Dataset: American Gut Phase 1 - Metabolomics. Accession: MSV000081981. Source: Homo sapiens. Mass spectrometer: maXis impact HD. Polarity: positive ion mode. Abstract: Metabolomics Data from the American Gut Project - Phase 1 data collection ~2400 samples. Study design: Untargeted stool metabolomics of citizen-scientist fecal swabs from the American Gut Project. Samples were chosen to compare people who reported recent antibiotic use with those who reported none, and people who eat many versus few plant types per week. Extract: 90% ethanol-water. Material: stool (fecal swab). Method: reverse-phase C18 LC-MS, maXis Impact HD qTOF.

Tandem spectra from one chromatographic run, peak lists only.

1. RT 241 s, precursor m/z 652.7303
strong (>30%): 89.057 133.084 177.111
medium (5-30%): 117.093 155.098 166.088 199.122 221.137 243.149 265.167

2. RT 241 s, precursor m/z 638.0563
strong (>30%): 89.059 102.068 133.085 177.109
medium (5-30%): 124.078 155.099 166.089 221.139 243.151 635.396

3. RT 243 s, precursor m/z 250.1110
strong (>30%): 182.048 250.111
medium (5-30%): 95.090 134.046 140.024 171.054 183.051 226.953 229.064
weak (<5%): 225.862

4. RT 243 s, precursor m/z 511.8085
strong (>30%): 89.059 133.085 155.098 177.112
medium (5-30%): 80.054 102.066 124.079 166.089 188.103 221.140

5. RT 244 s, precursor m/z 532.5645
strong (>30%): 89.060 102.068 133.085 177.113 254.136
medium (5-30%): 80.055 124.079 146.094 155.098 460.313

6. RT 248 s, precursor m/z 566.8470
strong (>30%): 87.041 89.058 124.081 133.084 146.094 155.101 177.112
medium (5-30%): 102.069 168.107 279.171

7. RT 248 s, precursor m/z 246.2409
strong (>30%): 246.240
medium (5-30%): 107.061 124.082
weak (<5%): 113.095 165.114 201.025 228.228 229.142 230.104 230.949

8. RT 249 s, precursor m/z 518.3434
strong (>30%): 130.085 518.346
medium (5-30%): 109.909 123.080 131.090 133.085 189.158 353.243 461.222 479.232

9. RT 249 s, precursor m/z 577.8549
strong (>30%): 89.058 133.083 155.098 177.112
medium (5-30%): 87.041 124.081 146.095 199.124 221.136 232.131

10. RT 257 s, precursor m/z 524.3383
strong (>30%): 524.337
medium (5-30%): 89.054 124.083 196.876 204.076 264.023 274.146 283.128 296.104 396.093

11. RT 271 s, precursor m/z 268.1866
strong (>30%): 268.189
medium (5-30%): 133.064 147.110 245.101 245.136 256.911
weak (<5%): 213.867 251.158

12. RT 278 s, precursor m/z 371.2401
strong (>30%): 371.240
medium (5-30%): 117.067 134.088 144.099 170.116 181.038 209.113 309.169 353.197 369.354

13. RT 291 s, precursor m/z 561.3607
strong (>30%): 561.360
medium (5-30%): 108.077 133.087 166.090 169.117 244.922 265.158 281.164 353.106 559.471

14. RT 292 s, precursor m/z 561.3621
strong (>30%): 561.356
medium (5-30%): 245.150 259.210 271.127 295.169 489.301 502.304 525.301 541.396 544.828

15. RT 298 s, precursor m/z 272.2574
strong (>30%): 254.250 272.261
medium (5-30%): 93.042 104.068 149.132 205.113 212.222 254.211 255.253 265.070

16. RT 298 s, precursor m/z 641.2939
strong (>30%): 343.130
medium (5-30%): 99.982 119.081 133.082 300.213 340.292 344.132 361.141 391.153 393.208

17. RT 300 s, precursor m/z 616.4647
strong (>30%): 227.926 245.935 246.920 290.925 311.950 321.146 393.972 540.003 558.016 616.473

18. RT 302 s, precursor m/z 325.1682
strong (>30%): 81.069 123.116 265.137 323.186
medium (5-30%): 133.102 163.146 181.154 202.171 255.023 266.144

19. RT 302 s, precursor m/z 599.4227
strong (>30%): 117.089 175.133
medium (5-30%): 101.094 233.172 299.167 349.185 465.340 542.383 597.335 597.832

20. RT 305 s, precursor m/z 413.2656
strong (>30%): 413.267
medium (5-30%): 343.130 411.201 411.300
weak (<5%): 109.108 131.089 146.021 171.071 380.085 391.147

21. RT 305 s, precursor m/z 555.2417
strong (>30%): 553.259 555.244
medium (5-30%): 117.068 159.118 173.132 174.138 362.164 435.199 492.221 495.216

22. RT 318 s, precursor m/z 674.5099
strong (>30%): 674.510
medium (5-30%): 117.094 175.132 233.173 343.137 357.149 358.153 359.138 657.482 658.492

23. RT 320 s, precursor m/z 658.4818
strong (>30%): 117.089 175.132 233.170
medium (5-30%): 101.094 135.105 173.114 330.202 349.246 654.697 655.289

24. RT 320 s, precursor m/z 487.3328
strong (>30%): 487.332
medium (5-30%): 118.858 133.091 191.184 215.137 355.210 403.116 421.138 426.137 444.146

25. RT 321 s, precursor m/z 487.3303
strong (>30%): 487.325
medium (5-30%): 131.084 145.101 161.132 215.181 403.122 419.174 426.136 437.194 485.290

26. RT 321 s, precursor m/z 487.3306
strong (>30%): 487.330
medium (5-30%): 119.084 215.182 233.156 240.983 247.172 385.121 426.137 442.194 444.152

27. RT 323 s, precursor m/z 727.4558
strong (>30%): 413.261 415.283 416.288 725.334
medium (5-30%): 171.029 335.221 358.278 414.277 433.282 724.320

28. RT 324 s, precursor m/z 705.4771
strong (>30%): 357.278
medium (5-30%): 195.137 205.160 247.167 247.839 355.264 358.283 373.270 374.283 375.291

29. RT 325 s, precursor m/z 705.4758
strong (>30%): 355.265 357.277 373.271
medium (5-30%): 89.061 225.169 261.181 337.252 357.147 358.279 375.291

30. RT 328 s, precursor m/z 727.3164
strong (>30%): 225.163 415.285 667.303 667.342 725.345 727.322
medium (5-30%): 119.089 145.099 285.183 427.213

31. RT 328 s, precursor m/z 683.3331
strong (>30%): 357.148 371.158
medium (5-30%): 146.090 177.107 335.164 358.154 373.160 563.289 680.486 681.307

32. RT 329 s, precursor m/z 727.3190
strong (>30%): 285.182 665.306 725.335 727.321
medium (5-30%): 199.105 226.161 427.211 607.285 667.281 667.320

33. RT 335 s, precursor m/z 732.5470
strong (>30%): 732.554
medium (5-30%): 117.089 131.090 175.134 177.112 195.120 209.130 371.217 385.164 715.513

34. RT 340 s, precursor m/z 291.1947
strong (>30%): 249.187 291.192
medium (5-30%): 85.105 155.973 161.093 232.166 233.149 249.137 250.185 275.943

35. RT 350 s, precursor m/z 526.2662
strong (>30%): 405.225 465.244 523.286 526.271
medium (5-30%): 203.177 345.200 403.247 406.234 463.263 524.298

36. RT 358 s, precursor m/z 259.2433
strong (>30%): 230.246 240.231 259.245
medium (5-30%): 212.237 231.249 241.231
weak (<5%): 125.050 218.826 232.250 240.269

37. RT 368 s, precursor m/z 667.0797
strong (>30%): 89.060 133.084 177.111 665.428 667.078
medium (5-30%): 188.102 221.138 247.205 291.231 659.746

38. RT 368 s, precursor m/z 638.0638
strong (>30%): 89.059 133.085 177.111 221.137 291.228 630.396 636.075 636.406 638.058
medium (5-30%): 407.204

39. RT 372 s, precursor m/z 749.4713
strong (>30%): 746.972 747.474
medium (5-30%): 87.042 89.059 133.084 177.111 221.136 247.205 291.231 738.466

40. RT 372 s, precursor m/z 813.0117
strong (>30%): 133.085 810.535 811.037 813.010
medium (5-30%): 89.058 124.081 177.111 221.138 247.204 291.230

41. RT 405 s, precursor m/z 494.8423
strong (>30%): 89.059 133.085 177.112 188.102 210.116 221.138 395.231 435.275 486.329 486.833

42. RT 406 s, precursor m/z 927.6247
strong (>30%): 927.625
medium (5-30%): 923.674 924.672 925.471
weak (<5%): 133.081 177.111 625.369 865.459 923.497 924.488

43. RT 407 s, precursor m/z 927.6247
strong (>30%): 927.626
medium (5-30%): 923.505 923.673 924.661 925.482
weak (<5%): 565.343 745.417 865.466 866.453 925.683

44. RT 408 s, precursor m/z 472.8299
strong (>30%): 89.059 133.085 210.114 373.214 464.320
medium (5-30%): 144.077 177.112 188.099 363.172 464.818

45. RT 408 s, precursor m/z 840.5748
strong (>30%): 840.574
medium (5-30%): 837.463
weak (<5%): 133.082 539.335 659.372 719.391 779.431 836.620 837.613 838.465

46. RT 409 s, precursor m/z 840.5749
strong (>30%): 840.576
weak (<5%): 89.058 539.333 659.391 779.417 780.430 836.622 837.463 837.606 838.469

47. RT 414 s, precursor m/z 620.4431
strong (>30%): 620.443
medium (5-30%): 540.003 558.019
weak (<5%): 245.937 290.928 331.951 351.960 393.969 475.992 477.989

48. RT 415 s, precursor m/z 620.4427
strong (>30%): 620.442
medium (5-30%): 393.968 475.996 477.988 540.005 558.015
weak (<5%): 331.956 351.959 413.975 455.990

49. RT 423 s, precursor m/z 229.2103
strong (>30%): 229.213
medium (5-30%): 81.073 85.100 89.058 103.073 107.084 117.089 153.124 154.127 187.169

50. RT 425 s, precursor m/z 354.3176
strong (>30%): 331.303 338.345 354.314
medium (5-30%): 97.058 100.063 308.232 311.153 313.294 332.303 349.311

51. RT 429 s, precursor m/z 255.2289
strong (>30%): 84.091 97.101 101.061 109.100 121.099 131.081 135.113 167.144 177.162 237.220

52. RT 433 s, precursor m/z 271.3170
strong (>30%): 95.085 165.161 173.091 175.071 214.868 245.256

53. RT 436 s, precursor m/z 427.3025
strong (>30%): 427.303
medium (5-30%): 120.082 166.085
weak (<5%): 81.067 83.084 87.042 110.108 177.109 295.262 369.302

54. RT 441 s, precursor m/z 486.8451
strong (>30%): 89.058 133.083 144.079 177.111 188.099 211.240 265.160 373.213
medium (5-30%): 362.724 478.332

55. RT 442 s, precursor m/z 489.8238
strong (>30%): 89.058 489.827
medium (5-30%): 124.077 133.084 177.108 188.108 199.126 210.117 373.217 487.330

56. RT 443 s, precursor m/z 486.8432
strong (>30%): 85.100 89.058 133.084 177.110 232.130 254.145 373.215 478.333 478.832 486.841

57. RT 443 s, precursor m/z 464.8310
strong (>30%): 89.058 133.085 166.092 177.114 351.204 456.315 456.822
medium (5-30%): 141.163 188.106 232.129

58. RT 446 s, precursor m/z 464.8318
strong (>30%): 89.058 133.086 165.088 221.142 351.203 456.321
medium (5-30%): 177.111 232.129 351.697 437.234

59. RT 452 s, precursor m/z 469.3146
strong (>30%): 469.316
medium (5-30%): 187.032
weak (<5%): 103.076 123.118 132.081 274.188 283.250 382.754 449.350 466.386

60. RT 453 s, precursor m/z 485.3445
strong (>30%): 485.345
weak (<5%): 124.083 133.083 135.113 180.921 246.722 265.178 403.189 427.341 465.357
